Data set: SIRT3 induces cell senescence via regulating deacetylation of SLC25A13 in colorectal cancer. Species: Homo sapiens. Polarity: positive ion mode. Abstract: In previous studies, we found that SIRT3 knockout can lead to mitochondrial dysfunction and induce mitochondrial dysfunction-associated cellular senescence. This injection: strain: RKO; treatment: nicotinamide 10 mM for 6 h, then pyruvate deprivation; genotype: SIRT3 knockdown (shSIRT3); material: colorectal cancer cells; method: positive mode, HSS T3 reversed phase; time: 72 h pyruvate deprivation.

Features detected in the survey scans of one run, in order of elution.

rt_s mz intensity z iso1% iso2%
10 130.049 7.0e6 - - -
12 89.060 2.4e7 - - -
15 89.060 2.4e7 - - -
15 99.080 1.3e7 - - -
20 89.060 2.4e7 - - -
24 84.081 6.5e7 - - -
25 130.049 6.9e6 - - -
31 130.049 7.7e6 - - -
34 84.081 5.3e7 - - -
35 89.060 2.3e7 - - -
35 75.044 1.4e7 - - -
36 99.080 1.3e7 - - -
36 101.096 6.2e6 - - -
42 89.060 1.7e7 - - -
53 89.060 2.3e7 - - -
55 75.044 1.2e7 - - -
56 99.080 1.2e7 - - -
56 130.049 7.3e6 - - -
60 107.001 6.4e6 - - -
61 105.003 5.1e7 - - -
61 86.993 2.6e7 - - -
63 100.024 7.5e6 1 12 17
63 145.049 6.8e6 - - -
64 105.003 9.7e7 1 1 15
64 128.019 9.0e7 1 3 14
64 110.009 2.5e7 1 3 14
64 123.013 1.4e7 1 14 14
64 106.004 1.2e7 1 9 -
64 132.998 1.2e7 1 3 14
64 151.035 1.1e7 1 5 16
64 129.020 1.1e7 1 9 3
64 146.029 1.1e7 1 9 13
64 145.034 1.0e7 1 5 9
64 151.008 7.8e6 1 13 15
64 161.029 5.9e6 1 5 16
64 87.994 5.8e6 1 6 -
65 218.983 7.4e6 1 22 25
66 86.993 4.4e7 1 1 15
66 147.112 1.3e7 1 6 -
66 130.086 6.5e6 1 7 -
67 129.138 6.3e6 1 7 -
67 146.165 4.1e7 1 8 -
67 204.956 7.3e6 - - -
68 272.943 1.2e7 1 12 13
68 340.930 7.2e6 1 16 14
69 408.917 7.4e6 1 18 15
71 226.950 2.7e8 1 3 1
71 90.977 1.2e8 1 1 -
71 362.924 7.8e7 1 6 2
71 158.963 7.4e7 - - -
71 430.912 7.2e7 1 7 3
71 294.937 4.7e7 1 5 1
71 498.899 4.1e7 1 8 4
71 566.886 3.6e7 1 9 3
71 702.860 3.0e7 - - -
71 242.924 2.8e7 1 4 8
71 634.873 2.7e7 - - -
71 770.847 2.0e7 - - -
71 838.834 2.0e7 1 16 -
71 378.898 1.2e7 - - -
71 446.885 1.0e7 1 8 -
71 906.821 9.0e6 - - -
71 600.879 8.3e6 1 9 -
71 668.866 8.1e6 1 17 -
71 310.911 7.9e6 - - -
71 514.873 5.7e6 - - -
71 974.808 5.7e6 1 18 -
71 736.853 5.4e6 - - -
71 582.859 5.1e6 - - -
72 115.036 2.0e7 - - -
73 232.916 2.8e7 - - -
73 278.921 1.2e7 - - -
74 164.929 1.1e8 - - -
74 142.947 6.4e7 - - -
74 80.948 2.7e7 - - -
74 180.903 1.2e7 - - -
74 290.875 9.2e6 - - -
74 352.896 5.2e6 - - -
74 222.888 1.0e7 - - -
74 280.846 6.3e6 - - -
75 80.948 7.9e7 - - -
75 216.922 4.3e7 1 3 33
75 82.945 2.8e7 - - -
75 206.893 2.1e7 - - -
75 96.922 1.5e7 - - -
75 264.851 1.5e7 - - -
75 208.890 1.4e7 - - -
75 266.848 1.4e7 - - -
75 148.935 9.5e6 - - -
75 274.880 9.2e6 - - -
75 392.793 8.3e6 - - -
75 232.896 8.1e6 - - -
75 332.838 8.0e6 - - -
75 334.835 7.7e6 - - -
75 390.796 6.5e6 - - -
75 276.877 6.2e6 - - -
75 450.752 5.9e6 - - -
75 219.025 5.8e6 - - -
75 342.867 5.7e6 - - -
75 222.867 5.5e6 - - -
75 400.825 5.3e6 - - -
76 219.082 1.9e7 - - -
76 138.906 1.3e7 - - -
76 140.903 9.0e6 - - -
76 324.806 8.8e6 - - -
76 382.765 6.6e6 - - -
76 322.809 6.5e6 - - -
76 198.861 6.3e6 - - -
77 175.118 1.0e8 1 6 -
77 206.054 3.4e7 - - -
77 156.076 1.9e7 - - -
77 256.819 1.6e7 - - -
77 254.822 1.2e7 - - -
77 314.778 7.4e6 - - -
77 258.816 7.1e6 - - -
77 196.864 6.7e6 - - -
77 122.081 6.1e6 - - -
77 134.018 5.8e6 - - -
77 188.175 5.6e6 - - -
77 112.037 5.5e6 - - -
77 316.775 5.5e6 - - -
77 178.058 5.3e6 - - -
77 372.736 5.3e6 - - -
77 272.793 5.0e6 - - -
78 147.076 5.5e7 1 7 -
78 90.055 5.3e7 1 4 -
78 184.072 3.9e7 1 5 -
78 169.058 2.5e7 - - -
78 191.039 1.5e7 1 6 -
79 120.065 5.7e7 1 4 -
79 105.110 3.9e7 1 2 -
79 142.047 2.2e7 - - -
79 164.029 2.1e7 - - -
79 104.107 6.7e8 1 0 -
79 98.984 1.0e8 - - -
79 170.042 7.8e7 1 6 -
79 130.049 5.7e7 1 6 -
79 192.023 4.2e7 1 5 -
79 203.052 4.1e7 1 6 -
79 84.045 4.0e7 1 6 -
79 258.109 2.7e7 1 9 -
79 102.055 1.3e7 - - -
79 311.981 1.3e7 1 5 -
79 214.005 8.7e6 - - -
79 333.963 7.2e6 - - -
79 280.091 6.5e6 - - -
79 145.049 6.3e6 - - -
80 148.060 2.1e8 1 5 1
80 175.057 1.2e7 - - -
80 290.000 1.1e7 1 5 -
80 409.958 5.6e6 - - -
80 186.015 5.3e6 - - -
81 118.086 2.0e7 - - -
81 262.905 9.0e6 - - -
81 115.112 8.8e6 1 9 -
82 137.070 1.3e8 1 8 -
82 162.112 6.6e7 1 7 -
82 84.081 2.9e7 1 7 -
82 142.947 2.7e7 - - -
83 89.060 1.3e7 - - -
83 120.966 7.4e6 - - -
84 173.041 3.4e7 1 6 -
84 144.047 1.2e7 - - -
84 145.049 6.3e6 - - -
85 265.110 1.6e8 1 12 4
85 122.071 3.0e7 1 6 -
85 115.036 2.7e7 - - -
86 132.076 7.1e8 1 5 1
86 116.070 6.9e8 1 6 -
86 129.065 2.3e7 - - -
86 630.067 2.2e7 1 21 -
86 138.052 2.0e7 1 4 -
86 332.093 1.9e7 - - -
86 263.145 1.9e7 - - -
86 324.057 1.8e7 - - -
86 203.149 1.8e7 1 9 -
86 652.049 1.5e7 1 17 -
86 154.058 1.5e7 - - -
86 608.085 1.5e7 1 23 -
86 112.050 1.4e7 - - -
86 178.070 1.2e7 - - -
86 347.023 1.1e7 - - -
86 325.041 1.1e7 - - -
86 90.055 1.1e7 - - -
86 310.112 1.1e7 - - -
86 244.078 9.6e6 1 7 -
86 346.039 9.5e6 - - -
86 244.091 9.0e6 - - -
86 204.086 8.1e6 - - -
86 133.073 7.3e6 - - -
86 136.048 7.3e6 - - -
86 256.080 7.2e6 - - -
86 114.066 6.3e6 - - -
86 348.068 6.3e6 - - -
86 134.026 5.8e6 - - -
86 280.101 5.6e6 - - -
86 354.075 5.0e6 - - -
86 204.122 2.3e7 1 9 -
86 150.077 1.3e7 - - -
86 224.127 8.4e6 1 13 -
86 255.096 6.6e6 - - -
86 674.031 5.9e6 1 25 -
86 266.073 5.6e6 - - -
86 267.057 5.5e6 - - -
87 157.010 5.7e6 - - -
88 79.022 1.7e7 - - -
88 178.992 5.7e6 - - -
89 256.819 7.5e6 - - -
90 118.086 5.4e7 1 5 -
90 82.945 8.2e6 - - -
90 254.822 6.2e6 - - -
90 138.906 6.2e6 - - -
91 307.082 3.3e7 2 24 -
91 613.156 8.4e6 1 26 10
92 635.138 5.5e6 1 28 11
93 175.118 5.7e6 1 7 -
93 192.032 5.6e6 - - -
94 190.012 7.1e6 1 8 7
94 184.073 5.9e6 1 8 -
96 104.107 7.8e7 - - -
97 330.071 1.5e7 1 12 4
97 174.038 1.3e7 - - -
98 352.053 5.7e6 1 12 -
99 142.947 1.5e7 - - -
100 98.984 5.1e7 - - -
103 98.984 5.5e7 - - -
103 84.081 2.2e7 - - -
103 84.045 8.4e6 - - -
104 145.049 8.4e6 - - -
108 130.049 9.4e6 - - -
109 98.984 4.4e7 - - -
109 157.010 5.8e6 1 4 -
110 113.034 2.7e7 - - -
110 116.070 1.9e7 - - -
111 324.057 5.9e6 1 10 -
112 99.080 9.2e6 - - -
112 113.034 2.8e7 - - -
112 84.081 2.3e7 - - -
112 174.038 1.8e7 - - -
113 84.045 8.4e6 - - -
116 118.086 7.4e7 1 5 -
116 255.096 5.0e6 1 9 -
117 98.984 3.0e7 - - -
117 130.049 9.9e6 - - -
118 99.080 9.5e6 - - -
122 150.077 2.8e7 1 7 -
122 89.060 1.8e7 - - -
122 75.044 1.0e7 - - -
122 81.070 5.3e6 - - -
123 192.032 5.3e6 1 7 5
124 84.045 8.3e6 - - -
126 148.042 1.5e7 - - -
126 145.049 9.0e6 - - -
126 112.050 9.8e6 - - -
127 136.061 8.8e7 1 5 -
127 153.059 2.9e7 - - -
127 287.110 9.9e6 1 10 -
127 153.040 5.6e6 - - -
127 81.070 5.1e6 - - -
128 89.060 1.4e7 - - -
128 115.112 9.6e6 - - -
129 133.031 1.8e7 - - -
129 627.183 1.0e7 1 26 6
130 174.038 1.9e7 1 6 -
130 325.086 1.4e7 1 9 -
130 166.052 7.4e6 - - -
130 98.984 7.0e6 - - -
131 152.056 9.2e8 1 5 -
131 303.104 5.6e7 1 11 -
131 153.053 1.6e7 1 6 -
131 153.040 7.8e6 1 8 -
131 135.030 5.1e6 - - -
132 118.086 9.3e6 - - -
133 395.140 1.9e7 1 17 3
133 112.050 2.0e7 1 6 -
133 244.092 1.6e7 1 10 -
135 150.058 1.1e8 1 5 -
135 133.031 2.4e7 1 5 4
135 204.122 1.2e7 1 9 -
135 256.080 9.2e6 1 13 -
135 124.039 6.5e6 1 8 -
137 113.034 8.9e7 1 4 -
137 84.081 2.3e7 - - -
137 130.049 1.6e7 - - -
139 89.060 1.8e7 - - -
139 99.080 1.0e7 - - -
139 84.045 8.6e6 - - -
139 81.070 5.1e6 - - -
139 325.041 1.4e7 1 10 2
139 115.111 9.2e6 - - -
140 130.049 1.7e7 - - -
142 148.042 2.6e7 1 5 -
143 245.076 6.1e6 1 11 -
144 145.049 9.9e6 - - -
145 127.039 1.1e7 - - -
145 136.061 6.8e6 - - -
146 130.049 3.5e7 1 5 1
146 84.045 1.2e7 1 6 -
146 330.071 9.2e6 1 10 4
148 99.080 9.5e6 - - -
149 338.100 7.5e6 1 12 5
150 84.081 3.0e7 - - -
150 112.050 5.4e6 - - -
151 308.089 4.7e8 1 10 4
151 615.172 1.3e7 1 24 11
151 99.080 9.8e6 - - -
153 89.060 1.6e7 - - -
153 75.044 8.8e6 - - -
156 113.034 1.2e7 - - -
157 123.055 4.4e8 1 7 -
157 84.081 3.1e7 - - -
157 137.045 2.4e8 - - -
157 259.092 5.9e6 1 12 -
159 159.027 1.1e7 - - -
161 84.081 3.3e7 - - -
162 99.080 9.5e6 - - -
162 81.070 5.0e6 - - -
163 130.049 1.5e7 - - -
163 348.068 1.2e7 1 11 -
164 112.050 5.4e6 - - -
165 159.027 1.2e7 - - -
167 130.049 1.6e7 - - -
169 159.027 3.6e7 1 6 -
169 295.065 2.7e7 - - -
169 175.001 6.5e6 - - -
170 137.045 5.0e8 - - -
172 81.070 5.0e6 - - -
173 84.081 3.2e7 - - -
173 89.060 1.7e7 - - -
173 99.080 1.0e7 - - -
173 115.112 1.0e7 - - -
174 137.040 5.4e6 - - -
176 145.049 9.6e6 - - -
176 84.045 8.9e6 - - -
179 81.070 5.4e6 - - -
180 137.045 9.4e8 - - -
180 130.049 2.4e7 - - -
180 89.060 1.9e7 - - -
180 75.044 1.0e7 - - -
181 159.027 2.0e7 - - -
184 137.045 1.2e9 1 5 -
184 273.083 6.3e7 1 10 1
184 130.049 3.1e7 - - -
184 138.042 1.6e7 - - -
185 84.045 9.7e6 - - -
190 170.080 9.6e6 - - -
194 170.080 1.1e7 1 8 -
195 89.060 1.7e7 - - -
195 86.097 1.2e7 - - -
196 99.080 1.1e7 - - -
197 137.045 8.5e7 - - -
197 364.063 9.7e6 1 11 -
197 132.101 1.1e8 - - -
197 166.072 1.9e7 - - -
197 130.049 1.0e7 - - -
200 113.034 1.0e7 - - -
201 84.045 7.2e6 - - -
202 127.039 9.5e6 - - -
204 130.049 1.0e7 - - -
205 137.045 9.4e7 - - -
205 99.080 1.0e7 - - -
205 115.111 1.0e7 - - -
207 86.097 6.4e7 - - -
207 166.072 1.0e7 - - -
208 307.082 1.1e7 - - -
209 132.101 2.2e8 - - -
209 268.139 1.1e7 1 11 -
210 86.097 7.4e7 1 6 -
210 136.075 7.1e6 - - -
211 102.091 5.9e6 - - -
212 84.081 3.3e7 - - -
212 113.034 2.8e7 - - -
212 101.023 5.6e6 - - -
214 115.111 1.0e7 - - -
217 113.034 3.9e7 - - -
217 127.039 1.0e7 - - -
218 166.072 2.1e7 - - -
218 115.112 9.4e6 - - -
219 608.085 1.6e7 - - -
219 99.080 1.0e7 - - -
219 204.086 6.3e6 1 9 -
220 165.054 6.6e6 - - -
220 113.034 4.0e7 - - -
220 84.081 3.2e7 - - -
221 166.072 3.0e7 1 6 1
222 132.101 3.2e8 - - -
222 86.097 5.6e7 1 7 -
224 282.118 6.2e6 1 14 -
225 132.101 3.9e8 1 0 -
225 86.097 7.6e7 - - -
225 133.105 2.5e7 1 4 -
226 123.055 9.0e6 - - -
227 127.039 9.8e6 - - -
227 145.049 7.7e6 - - -
229 75.044 1.0e7 - - -
230 84.081 3.5e7 - - -
235 182.080 1.1e8 1 10 -
235 123.044 9.5e6 1 8 -
235 84.045 7.1e6 - - -
235 136.075 2.3e7 1 9 -
